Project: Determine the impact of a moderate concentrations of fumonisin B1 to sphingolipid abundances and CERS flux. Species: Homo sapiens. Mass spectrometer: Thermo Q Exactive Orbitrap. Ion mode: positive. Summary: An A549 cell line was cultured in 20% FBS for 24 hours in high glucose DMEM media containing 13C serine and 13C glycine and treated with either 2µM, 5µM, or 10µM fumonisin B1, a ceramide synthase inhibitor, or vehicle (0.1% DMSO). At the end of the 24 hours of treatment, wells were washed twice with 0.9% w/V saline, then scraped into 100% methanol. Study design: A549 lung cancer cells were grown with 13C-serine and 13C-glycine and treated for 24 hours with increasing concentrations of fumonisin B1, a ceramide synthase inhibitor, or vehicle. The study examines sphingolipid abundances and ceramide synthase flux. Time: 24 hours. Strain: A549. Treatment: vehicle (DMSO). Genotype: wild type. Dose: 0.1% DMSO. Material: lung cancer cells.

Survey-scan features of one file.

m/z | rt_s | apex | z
920.646 | 786 | 1.7e5 | -
844.700 | 786 | 1.5e5 | -
725.398 | 787 | 1.6e5 | -
548.504 | 788 | 1.3e6 | 1
579.583 | 788 | 5.9e5 | 1
602.588 | 788 | 3.9e5 | 1
832.716 | 788 | 3.2e5 | -
762.592 | 788 | 3.1e5 | -
475.415 | 788 | 1.6e5 | -
668.656 | 788 | 1.5e5 | -
831.714 | 788 | 1.5e5 | -
1130.297 | 788 | 1.9e5 | 1
782.285 | 788 | 1.7e5 | -
787.641 | 788 | 1.6e5 | -
794.644 | 789 | 3.6e5 | 1
553.460 | 789 | 2.3e5 | -
974.752 | 789 | 2.2e5 | 1
914.663 | 789 | 3.3e5 | 1
833.716 | 789 | 1.9e5 | -
802.624 | 790 | 1.4e6 | -
861.683 | 790 | 7.2e5 | 1
659.598 | 790 | 4.7e5 | 1
804.650 | 790 | 1.6e5 | -
903.742 | 790 | 5.6e5 | 1
800.690 | 790 | 5.5e5 | -
595.530 | 790 | 4.3e5 | 1
780.673 | 790 | 2.6e5 | 1
832.622 | 790 | 1.8e5 | 1
535.509 | 790 | 1.6e5 | -
919.717 | 790 | 1.5e5 | 1
840.705 | 791 | 1.8e6 | -
633.486 | 791 | 8.0e5 | 1
1212.036 | 791 | 5.1e5 | 1
798.684 | 791 | 4.8e5 | 1
954.762 | 791 | 4.7e5 | -
820.664 | 791 | 3.5e5 | 1
314.277 | 791 | 3.2e5 | -
824.605 | 791 | 2.5e5 | -
901.797 | 791 | 2.2e5 | -
537.880 | 791 | 1.8e5 | -
1207.080 | 791 | 1.6e5 | 1
801.622 | 792 | 1.2e6 | -
803.628 | 792 | 5.8e5 | -
668.596 | 792 | 5.3e5 | 1
712.589 | 792 | 3.6e5 | 1
494.530 | 792 | 2.7e5 | -
738.734 | 792 | 2.3e5 | -
634.614 | 792 | 1.8e5 | -
628.603 | 792 | 1.5e6 | 1
646.614 | 792 | 9.7e5 | 1
811.668 | 792 | 9.3e5 | 1
822.600 | 792 | 5.3e5 | 1
829.709 | 792 | 3.9e5 | -
872.652 | 792 | 2.9e5 | 1
864.646 | 793 | 1.9e6 | 1
998.819 | 793 | 8.8e5 | -
1000.825 | 793 | 2.7e5 | -
645.546 | 793 | 2.3e5 | 1
881.683 | 793 | 1.8e5 | -
881.625 | 793 | 1.7e5 | -
887.790 | 793 | 1.6e5 | -
788.654 | 794 | 4.6e5 | -
1070.330 | 794 | 1.6e5 | 1
754.693 | 794 | 1.5e5 | -
804.589 | 794 | 6.4e5 | 1
969.732 | 794 | 2.4e5 | -
880.621 | 794 | 2.1e5 | -
880.680 | 795 | 3.2e5 | -
846.600 | 795 | 2.0e5 | -
646.475 | 795 | 1.6e5 | -
839.688 | 795 | 1.4e6 | 1
826.624 | 795 | 1.2e6 | 1
999.822 | 795 | 6.7e5 | -
641.587 | 795 | 2.9e5 | 1
848.606 | 795 | 2.1e5 | -
640.614 | 795 | 2.0e5 | -
686.572 | 796 | 3.3e5 | 1
683.598 | 796 | 2.0e5 | -
855.684 | 797 | 1.4e6 | 1
676.533 | 797 | 1.0e6 | -
824.619 | 797 | 1.0e6 | 1
622.604 | 797 | 4.6e5 | 1
886.787 | 797 | 2.6e5 | -
795.610 | 797 | 1.8e5 | -
854.683 | 797 | 1.1e6 | -
917.683 | 797 | 3.1e5 | -
644.562 | 797 | 2.3e5 | -
806.703 | 797 | 1.8e5 | -
368.321 | 798 | 1.9e6 | 1
654.598 | 798 | 7.9e5 | -
1298.129 | 798 | 4.4e5 | 1
1661.395 | 798 | 2.7e5 | -
669.650 | 798 | 2.2e5 | -
955.765 | 798 | 1.8e5 | -
601.520 | 798 | 1.7e5 | -
332.321 | 798 | 1.6e6 | 1
677.537 | 798 | 4.9e5 | -
1658.387 | 798 | 4.9e5 | 1
659.553 | 798 | 4.2e5 | -
637.571 | 798 | 3.0e5 | -
1484.328 | 798 | 2.3e5 | 1
619.560 | 798 | 2.3e5 | -
910.635 | 798 | 1.9e5 | 1
619.622 | 798 | 1.9e5 | -
1479.373 | 798 | 1.9e5 | 1
1488.245 | 798 | 1.9e5 | 1
649.518 | 798 | 1.9e5 | -
1282.102 | 798 | 1.8e5 | -
1685.382 | 798 | 1.6e5 | -
618.619 | 798 | 1.5e5 | -
1293.176 | 798 | 1.5e5 | -
630.620 | 799 | 7.9e5 | 1
1680.369 | 799 | 5.5e5 | 1
666.641 | 799 | 5.1e5 | 1
866.648 | 799 | 4.2e5 | 1
1678.363 | 799 | 3.1e5 | 1
976.825 | 799 | 1.8e5 | -
621.546 | 799 | 1.8e5 | -
960.803 | 799 | 1.8e5 | -
685.614 | 799 | 1.7e5 | -
1656.379 | 799 | 2.3e5 | 1
953.758 | 800 | 6.5e5 | -
732.591 | 800 | 3.4e5 | 1
859.718 | 800 | 3.1e5 | -
970.736 | 800 | 1.7e5 | -
590.588 | 800 | 1.6e5 | -
643.528 | 800 | 1.8e6 | 1
852.640 | 800 | 1.4e6 | 1
850.634 | 800 | 1.2e6 | 1
736.755 | 800 | 3.2e5 | 1
784.624 | 800 | 3.0e5 | 1
804.650 | 800 | 2.5e5 | 1
872.616 | 800 | 2.4e5 | -
1237.342 | 800 | 2.4e5 | 1
709.613 | 800 | 2.3e5 | 1
908.633 | 800 | 2.1e5 | 1
659.502 | 800 | 2.0e5 | 1
972.803 | 801 | 6.3e5 | 1
849.682 | 801 | 6.1e5 | -
741.710 | 801 | 2.6e5 | 1
808.623 | 801 | 3.8e5 | 1
828.641 | 801 | 3.3e5 | -
874.621 | 801 | 2.2e5 | 1
862.732 | 802 | 6.1e5 | -
857.713 | 802 | 3.8e5 | 1
876.690 | 802 | 3.5e5 | 1
628.539 | 802 | 1.8e5 | -
662.573 | 802 | 1.5e6 | 1
667.528 | 802 | 8.1e5 | 1
645.546 | 802 | 4.9e5 | 1
616.603 | 802 | 4.0e5 | 1
341.305 | 802 | 3.3e5 | -
942.696 | 802 | 1.7e5 | 1
844.812 | 803 | 7.5e5 | 1
870.687 | 803 | 6.7e5 | 1
854.709 | 803 | 4.6e5 | 1
836.697 | 803 | 2.6e5 | 1
905.697 | 803 | 2.6e5 | -
829.645 | 803 | 1.7e5 | -
1442.405 | 803 | 4.8e5 | 1
914.662 | 803 | 3.3e5 | 1
827.638 | 803 | 3.0e5 | -
605.513 | 803 | 2.9e5 | 1
790.623 | 803 | 2.0e5 | -
565.520 | 804 | 4.0e5 | 1
600.557 | 804 | 3.2e5 | 1
557.539 | 804 | 2.9e5 | -
828.706 | 805 | 5.8e5 | -
906.698 | 805 | 1.7e5 | -
1272.161 | 805 | 1.5e5 | -
863.735 | 805 | 3.2e5 | -
838.670 | 805 | 1.6e5 | 1
890.662 | 806 | 6.5e5 | 1
371.359 | 806 | 2.1e5 | -
642.619 | 806 | 1.8e6 | 1
830.666 | 806 | 7.0e5 | 1
556.536 | 806 | 6.6e5 | -
1267.205 | 806 | 2.5e5 | 1
802.571 | 806 | 2.0e5 | -
647.575 | 807 | 1.7e6 | 1
780.589 | 807 | 6.8e5 | 1
686.606 | 807 | 5.4e5 | 1
646.614 | 808 | 1.3e6 | 1
776.654 | 808 | 9.4e5 | 1
370.355 | 808 | 1.3e6 | -
664.625 | 808 | 6.4e5 | 1
792.782 | 808 | 1.6e5 | -
725.695 | 809 | 1.8e6 | -
840.797 | 809 | 8.3e5 | -
730.650 | 809 | 5.4e5 | 1
310.311 | 809 | 3.3e5 | -
649.623 | 809 | 2.5e5 | -
1503.409 | 809 | 2.3e5 | -
649.581 | 809 | 2.3e5 | -
820.659 | 809 | 1.9e5 | 1
1417.369 | 809 | 1.9e5 | 1
693.544 | 809 | 1.9e5 | -
871.813 | 809 | 1.8e5 | -
824.772 | 809 | 1.5e5 | -
1666.577 | 809 | 1.5e5 | -
